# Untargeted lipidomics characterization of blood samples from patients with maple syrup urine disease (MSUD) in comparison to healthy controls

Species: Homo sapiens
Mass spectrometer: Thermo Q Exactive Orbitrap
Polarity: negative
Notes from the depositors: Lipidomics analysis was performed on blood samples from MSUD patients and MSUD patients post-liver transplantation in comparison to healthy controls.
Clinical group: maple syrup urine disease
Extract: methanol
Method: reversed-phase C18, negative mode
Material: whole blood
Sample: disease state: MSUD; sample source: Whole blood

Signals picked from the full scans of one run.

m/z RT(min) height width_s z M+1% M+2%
259.0822 3.89 4.8e4 15 - - -
153.0910 3.89 4.8e4 24 - - -
295.1373 3.89 4.5e4 60 - - -
765.5279 3.89 4.3e4 25 - - -
355.2858 3.89 4.0e4 45 - - -
270.2520 3.89 3.9e4 42 - - -
247.1187 3.89 3.9e4 13 - - -
267.2333 3.89 3.8e4 41 - - -
285.1347 3.89 3.6e4 30 - - -
481.3021 3.89 3.4e4 4 - - -
403.1970 3.89 3.3e4 28 - - -
311.1853 3.89 3.3e4 48 - - -
299.1869 3.89 3.2e4 9 - - -
329.1971 3.89 3.2e4 4 - - -
197.1177 3.89 2.8e4 5 - - -
214.1525 3.89 2.8e4 4 - - -
299.1141 3.89 2.7e4 4 - - -
143.8674 3.89 2.5e4 4 - - -
173.0446 3.89 1.9e5 11 - - -
1136.8992 3.89 1.7e5 3 1 90 -
257.1031 3.89 1.4e5 16 - - -
245.1030 3.89 1.4e5 13 - - -
212.1288 3.89 1.2e5 16 - - -
201.1126 3.89 1.0e5 11 - - -
241.1081 3.89 9.3e4 21 - - -
221.0816 3.89 8.8e4 16 - - -
259.1187 3.89 8.0e4 14 - - -
229.1079 3.89 6.8e4 12 - - -
243.1600 3.89 6.6e4 11 - - -
227.1650 3.89 6.5e4 29 - - -
229.1443 3.89 6.5e4 17 - - -
343.2124 3.89 6.2e4 13 - - -
929.7772 3.89 6.1e4 5 - - -
261.0671 3.89 6.0e4 8 - - -
215.1284 3.89 5.9e4 11 - - -
320.9970 3.89 5.7e4 16 - - -
271.1188 3.89 5.7e4 18 - - -
970.7696 3.89 5.3e4 4 1 54 -
167.8334 3.89 5.3e4 11 - - -
243.0875 3.89 5.1e4 14 - - -
241.1444 3.89 5.0e4 14 - - -
275.0547 3.89 5.0e4 10 - - -
329.1606 3.89 4.9e4 15 - - -
331.1403 3.89 4.9e4 16 - - -
265.9470 3.89 4.8e4 12 - - -
255.2462 3.89 4.6e4 16 - - -
229.0715 3.89 4.6e4 13 - - -
281.1871 3.89 4.5e4 14 - - -
481.4266 3.89 4.5e4 64 - - -
213.1128 3.89 4.4e4 15 - - -
1162.9151 3.89 4.1e4 2 - - -
338.2398 3.89 3.8e4 13 - - -
261.1344 3.89 3.8e4 13 - - -
317.1608 3.89 3.7e4 17 - - -
141.0520 3.89 3.7e4 9 - - -
343.9952 3.89 3.7e4 11 - - -
582.9808 3.89 3.7e4 12 - - -
317.1245 3.89 3.6e4 14 - - -
445.2401 3.89 3.1e4 11 - - -
325.2009 3.89 3.0e4 56 - - -
247.0136 3.89 2.9e4 4 - - -
171.1381 3.90 2.0e5 50 - - -
215.0921 3.90 2.0e5 13 - - -
967.7972 3.90 1.8e5 3 1 62 -
187.0968 3.90 1.7e5 10 - - -
143.0702 3.90 1.6e5 16 - - -
159.0652 3.90 1.4e5 8 - - -
231.0872 3.90 1.3e5 12 - - -
242.1761 3.90 1.2e5 12 - - -
365.1643 3.90 8.6e4 64 - - -
213.0765 3.90 8.2e4 14 - - -
185.0811 3.90 8.0e4 13 - - -
166.8342 3.90 7.9e4 10 - - -
273.1347 3.90 6.9e4 16 - - -
217.1077 3.90 6.4e4 11 - - -
199.0970 3.90 6.3e4 18 - - -
903.7670 3.90 5.5e4 2 - - -
173.1174 3.90 5.4e4 33 - - -
301.1295 3.90 5.1e4 19 - - -
257.1393 3.90 5.0e4 16 - - -
285.2074 3.90 5.0e4 10 - - -
155.0703 3.90 4.6e4 24 - - -
281.1245 3.90 4.6e4 18 - - -
245.1394 3.90 4.5e4 16 - - -
345.1558 3.90 4.3e4 17 - - -
187.1332 3.90 4.3e4 16 - - -
431.2286 3.90 4.2e4 23 - - -
351.2210 3.90 4.1e4 17 - - -
137.0262 3.90 4.0e4 11 - - -
347.1350 3.90 3.5e4 9 - - -
169.0497 3.90 3.4e4 10 - - -
331.1765 3.90 3.4e4 19 - - -
255.0876 3.90 3.3e4 34 - - -
259.1553 3.90 3.3e4 16 - - -
268.1558 3.90 3.2e4 39 - - -
131.0701 3.90 3.1e4 3 - - -
187.0094 3.90 3.0e4 6 - - -
315.2542 3.90 2.9e4 26 - - -
213.1492 3.91 1.8e5 70 - - -
867.7225 3.91 1.7e5 3 1 72 48
173.0810 3.91 1.2e5 11 - - -
145.0859 3.91 5.4e4 13 - - -
203.0919 3.91 5.0e4 13 - - -
255.1240 3.91 4.7e4 15 - - -
283.0288 3.91 4.7e4 10 - - -
211.0972 3.91 4.5e4 28 - - -
287.1504 3.91 4.5e4 14 - - -
202.9869 3.91 4.4e4 8 - - -
299.0991 3.91 4.1e4 16 - - -
289.1293 3.91 4.0e4 17 - - -
303.1088 3.91 3.6e4 9 - - -
199.0607 3.91 3.6e4 16 - - -
271.1918 3.91 2.9e4 9 - - -
167.0704 3.91 2.6e4 4 - - -
164.8388 3.92 1.9e5 11 - - -
162.8414 3.92 1.8e5 11 - - -
187.0604 3.92 1.6e5 11 - - -
337.2365 3.92 1.5e5 65 - - -
165.8364 3.92 1.4e5 11 - - -
263.9500 3.92 1.2e5 11 - - -
145.0495 3.92 9.9e4 8 - - -
1183.9505 3.92 9.0e4 4 1 85 41
227.0923 3.92 8.4e4 18 - - -
143.0338 3.92 7.3e4 9 - - -
946.8791 3.92 7.3e4 5 1 75 -
157.0496 3.92 7.1e4 14 - - -
287.1140 3.92 6.4e4 14 - - -
183.0655 3.92 5.7e4 19 - - -
171.0655 3.92 5.2e4 11 - - -
327.2545 3.92 4.9e4 16 - - -
171.0264 3.92 4.6e4 8 - - -
219.0870 3.92 4.6e4 11 - - -
401.3023 3.92 4.5e4 21 - - -
226.1446 3.92 4.3e4 16 - - -
359.1716 3.92 3.8e4 33 - - -
261.0981 3.92 3.5e4 34 - - -
297.1352 3.92 3.2e4 52 - - -
271.1553 3.92 3.0e4 11 - - -
131.0337 3.92 2.9e4 5 - - -
215.1648 3.92 2.7e4 3 - - -
681.5315 3.92 2.7e4 45 - - -
946.7713 3.93 2.0e5 3 1 59 -
311.2958 3.93 1.2e5 66 - - -
391.3158 3.93 1.1e5 42 - - -
972.8966 3.93 1.0e5 4 1 71 -
139.0058 3.93 8.7e4 56 - - -
210.9309 3.93 8.6e4 15 - - -
1169.9350 3.93 8.4e4 6 1 84 -
353.2007 3.93 8.2e4 58 - - -
243.1238 3.93 7.0e4 16 - - -
227.1285 3.93 7.0e4 17 - - -
366.2213 3.93 6.8e4 52 - - -
211.1335 3.93 5.9e4 69 - - -
418.3260 3.93 4.6e4 48 - - -
299.2592 3.93 4.4e4 59 - - -
1209.9696 3.93 3.8e4 2 - - -
397.2448 3.93 3.6e4 14 - - -
233.1028 3.93 3.4e4 9 - - -
197.0813 3.93 3.1e4 18 - - -
379.2529 3.93 2.8e4 5 - - -
1197.9670 3.94 7.7e4 6 1 83 -
1164.9304 3.94 5.4e4 2 - - -
907.7533 3.94 5.4e4 2 - - -
441.2529 3.94 4.2e4 26 - - -
473.2184 3.94 4.1e4 45 - - -
820.5601 3.94 4.0e4 22 - - -
392.3085 3.94 3.8e4 42 - - -
291.2003 3.94 3.7e4 61 - - -
223.0820 3.94 3.1e4 32 - - -
439.3795 3.95 5.7e4 58 - - -
838.5606 3.95 2.9e4 19 - - -
920.8018 3.96 8.4e4 2 - - -
255.2218 3.96 5.0e4 55 - - -
974.9101 3.96 4.3e4 5 - - -
168.8312 3.96 3.7e4 8 - - -
459.2258 3.96 3.1e4 6 - - -
398.3360 3.96 2.6e4 9 - - -
896.7570 3.96 1.9e5 2 1 80 47
945.8124 3.96 1.7e5 3 1 66 -
163.8393 3.96 1.6e5 11 - - -
189.8607 3.96 1.3e5 14 - - -
285.2710 3.96 9.6e4 64 - - -
221.1213 3.96 7.8e4 48 - - -
277.1845 3.96 7.7e4 59 - - -
236.9920 3.96 7.6e4 25 - - -
211.9288 3.96 6.9e4 14 - - -
411.3483 3.96 6.1e4 62 - - -
283.1375 3.96 5.0e4 19 - - -
377.0860 3.96 5.0e4 15 - - -
447.1347 3.96 4.6e4 60 - - -
212.9271 3.96 4.4e4 23 - - -
225.1132 3.96 4.4e4 63 - - -
203.9995 3.96 4.2e4 11 - - -
147.7897 3.96 4.2e4 60 - - -
371.2443 3.96 4.1e4 27 - - -
162.0615 3.96 3.8e4 61 - - -
143.8673 3.96 3.7e4 12 - - -
136.0572 3.96 3.2e4 59 - - -
155.9100 3.96 2.5e4 21 - - -
948.7877 3.97 1.5e5 3 1 65 22
307.1945 3.97 6.8e4 53 - - -
876.6813 3.97 6.1e4 22 - - -
461.3495 3.97 5.4e4 38 - - -
1211.9827 3.97 4.0e4 2 1 84 -
1199.9787 3.97 3.7e4 4 - - -
136.0755 3.97 3.3e4 24 - - -
285.0982 3.97 2.3e4 3 - - -
309.1535 3.98 9.7e4 56 - - -
182.9293 3.98 9.2e4 8 - - -
191.8575 3.98 8.7e4 13 - - -
279.1638 3.98 4.8e4 60 - - -
874.6660 3.98 4.2e4 19 1 53 -
764.5575 3.98 4.0e4 16 - - -
821.5697 3.98 3.9e4 13 1 59 -
585.3649 3.98 3.6e4 50 - - -
819.5512 3.98 3.2e4 23 - - -
470.2614 3.98 3.0e4 26 - - -
283.2807 3.98 2.7e4 17 - - -
834.5290 3.98 2.7e4 3 - - -
391.3063 3.99 1.3e5 44 - - -
327.1907 3.99 1.3e5 62 - - -
357.0597 3.99 1.0e5 55 - - -
323.1689 3.99 9.2e4 60 - - -
216.8800 3.99 8.6e4 8 - - -
417.2115 3.99 6.8e4 58 - - -
194.0486 3.99 5.1e4 57 - - -
218.8761 3.99 4.4e4 23 - - -
184.9265 3.99 4.2e4 6 - - -
193.8533 3.99 3.9e4 12 - - -
201.9272 3.99 2.0e4 43 - - -
337.1847 4.00 8.2e4 59 - - -
353.2170 4.00 5.5e4 60 - - -
330.2920 4.00 4.7e4 51 - - -
342.1996 4.00 3.9e4 61 - - -
359.0568 4.00 3.4e4 50 - - -
299.1593 4.00 3.4e4 59 - - -
161.9126 4.00 3.4e4 27 - - -
267.1439 4.00 2.9e4 44 - - -
475.3828 4.00 2.1e4 8 - - -
384.1466 4.00 2.0e4 6 - - -
159.9779 4.01 3.8e4 52 - - -
361.2784 4.01 3.2e4 23 - - -
160.9729 4.01 3.8e4 67 - - -
387.2028 4.01 2.3e4 4 - - -
709.4298 4.01 2.2e4 5 - - -
269.1394 4.01 2.1e4 5 - - -
215.1649 4.01 2.0e4 3 - - -
385.1017 4.02 2.6e4 44 - - -
197.1177 4.02 2.2e4 11 - - -
295.2071 4.03 4.6e4 40 - - -
425.1102 4.03 4.1e4 25 - - -
536.4071 4.03 3.7e4 28 - - -
149.0597 4.03 3.7e4 67 - - -
200.8583 4.03 3.5e4 20 - - -
691.5199 4.03 3.4e4 26 - - -
534.3549 4.03 2.8e4 15 - - -
312.2989 4.03 2.7e4 7 - - -
954.8619 4.03 2.6e4 5 - - -
373.1871 4.03 2.0e4 7 - - -
717.6142 4.04 3.2e4 32 - - -
445.3697 4.04 3.6e4 4 - - -
841.5788 4.04 2.6e4 6 - - -
283.2803 4.04 2.5e4 2 - - -
459.2261 4.05 2.1e4 2 - - -
137.0262 4.05 1.9e4 5 - - -
520.3516 4.06 4.1e4 43 - - -
606.4489 4.06 3.5e4 26 - - -
836.5439 4.06 2.7e4 5 - - -
399.1554 4.06 2.5e4 3 - - -
277.2175 4.06 1.9e4 4 - - -
310.1778 4.07 2.2e4 5 - - -
650.1398 4.07 5.2e4 27 - - -
368.3617 4.07 3.3e4 47 - - -
239.1289 4.07 2.5e4 47 - - -
239.2016 4.07 2.2e4 10 - - -
281.1871 4.08 2.3e4 39 - - -
194.9550 4.08 1.9e4 5 - - -
411.0943 4.09 3.9e4 21 - - -
549.4241 4.09 3.1e4 28 - - -
299.2230 4.09 2.4e4 4 - - -
595.3766 4.09 2.2e4 13 - - -
215.1649 4.09 2.0e4 17 - - -
423.4212 4.09 2.0e4 16 - - -
169.0497 4.09 2.0e4 4 - - -
309.2802 4.09 1.9e4 4 - - -
299.1867 4.09 1.9e4 41 - - -
314.1684 4.10 5.8e4 59 - - -
367.2617 4.10 4.5e4 32 - - -
461.3331 4.10 4.0e4 64 - - -
695.4138 4.10 2.8e4 19 - - -
297.0473 4.10 2.5e4 49 - - -
439.1254 4.10 2.5e4 33 - - -
437.2908 4.10 1.7e4 5 - - -
172.1415 4.10 1.6e4 5 - - -
365.2662 4.11 1.8e5 64 - - -
236.0783 4.11 1.7e5 78 - - -
159.9746 4.11 1.6e5 53 - - -
497.1678 4.11 1.3e5 63 - - -
585.5288 4.11 1.3e5 25 - - -
136.8904 4.11 1.1e5 22 - - -
168.9884 4.11 9.1e4 86 - - -
156.9800 4.11 7.3e4 48 - - -
613.5604 4.11 7.2e4 28 1 54 -
211.9462 4.11 5.8e4 31 - - -
417.3407 4.11 5.0e4 39 - - -
297.2798 4.11 3.9e4 37 - - -
367.2148 4.11 3.6e4 26 - - -
677.5518 4.11 3.5e4 34 - - -
135.8935 4.11 3.3e4 23 - - -
450.2968 4.11 3.2e4 31 - - -
700.4810 4.11 3.0e4 44 - - -
367.2322 4.11 2.9e4 36 - - -
339.1830 4.11 2.8e4 22 - - -
283.2803 4.11 2.7e4 7 - - -
500.9780 4.11 2.6e4 4 - - -
283.2515 4.11 2.5e4 6 - - -
239.1586 4.11 2.4e4 10 - - -
495.4423 4.11 2.3e4 17 - - -
777.5638 4.11 2.3e4 11 - - -
225.1857 4.11 2.2e4 32 - - -
297.1707 4.11 2.1e4 14 - - -
270.1686 4.11 2.1e4 41 - - -
128.0340 4.11 2.1e4 6 - - -
179.0737 4.11 2.0e4 7 - - -
283.1191 4.11 2.0e4 5 - - -
763.5899 4.11 1.9e4 7 - - -
153.8675 4.11 1.9e4 9 - - -
275.1140 4.11 1.9e4 5 - - -
237.9503 4.11 1.9e4 4 - - -
625.3994 4.11 1.9e4 3 - - -
219.0872 4.11 1.8e4 7 - - -
185.1111 4.12 2.3e4 16 - - -
789.6140 4.12 2.0e4 7 - - -
398.3359 4.13 2.8e4 35 - - -
202.0288 4.13 2.6e4 6 - - -
561.4378 4.13 2.2e4 14 - - -
729.6267 4.13 2.0e4 10 - - -
311.1540 4.13 2.7e4 22 - - -
271.1917 4.13 2.0e4 6 - - -
467.1957 4.13 1.8e4 5 - - -
642.5757 4.14 3.1e4 25 - - -
841.5790 4.14 2.1e4 12 - - -
266.1516 4.15 8.4e4 63 - - -
586.5321 4.15 5.0e4 24 - - -
210.9494 4.15 4.6e4 44 - - -
404.2672 4.15 3.3e4 23 - - -
759.4997 4.15 3.3e4 25 - - -
481.3023 4.15 2.7e4 26 - - -
637.3608 4.15 2.5e4 19 - - -
623.5737 4.15 2.5e4 46 - - -
953.8588 4.15 2.4e4 14 - - -
310.1778 4.15 2.0e4 4 - - -
331.1764 4.16 2.7e4 37 - - -
233.1029 4.16 1.6e4 3 - - -
283.2801 4.18 2.4e4 7 - - -
299.0991 4.18 2.3e4 18 - - -
408.1909 4.18 1.9e4 7 - - -
523.3776 4.18 1.8e4 4 - - -
366.2698 4.19 3.9e4 48 - - -
836.5442 4.19 2.4e4 18 - - -
709.4291 4.19 2.1e4 4 - - -
509.3621 4.20 1.2e5 67 - - -
255.2469 4.20 3.8e4 24 - - -
549.4209 4.20 2.8e4 5 - - -
389.3361 4.20 2.2e4 8 - - -
169.0497 4.20 2.1e4 15 - - -
557.3336 4.21 1.9e4 5 - - -
283.2513 4.21 1.7e4 3 - - -
498.1711 4.22 3.8e4 46 - - -
535.3589 4.22 3.0e4 34 - - -
132.8666 4.22 2.5e4 34 - - -
397.2447 4.22 2.3e4 17 - - -
877.6852 4.22 2.3e4 5 - - -
571.3494 4.22 2.0e4 5 - - -
165.0183 4.22 1.9e4 4 - - -
1305.9530 4.22 1.8e4 3 - - -
623.3448 4.22 1.8e4 2 - - -
143.8673 4.22 1.7e4 9 - - -
343.1400 4.22 1.6e4 6 - - -
511.3586 4.23 5.2e4 57 - - -
704.5680 4.23 2.1e4 6 - - -
194.9550 4.23 2.1e4 21 - - -
261.1345 4.23 2.0e4 6 - - -
700.5293 4.24 2.2e4 11 - - -
283.1554 4.24 1.9e4 3 - - -
739.5107 4.24 1.9e4 4 - - -
651.3761 4.25 2.5e4 37 - - -
792.5781 4.25 2.2e4 7 - - -
341.2230 4.26 1.9e4 4 - - -
373.1870 4.26 1.7e4 14 - - -
536.3813 4.27 3.8e4 45 - - -
310.1776 4.27 1.9e4 3 - - -
179.0737 4.27 1.7e4 11 - - -
510.3646 4.27 4.6e4 37 - - -
459.2256 4.27 2.5e4 7 - - -
409.1461 4.27 2.4e4 43 - - -
283.2806 4.27 2.3e4 22 - - -
339.2213 4.27 2.3e4 35 - - -
437.2909 4.27 2.1e4 5 - - -
347.1349 4.27 2.0e4 20 - - -
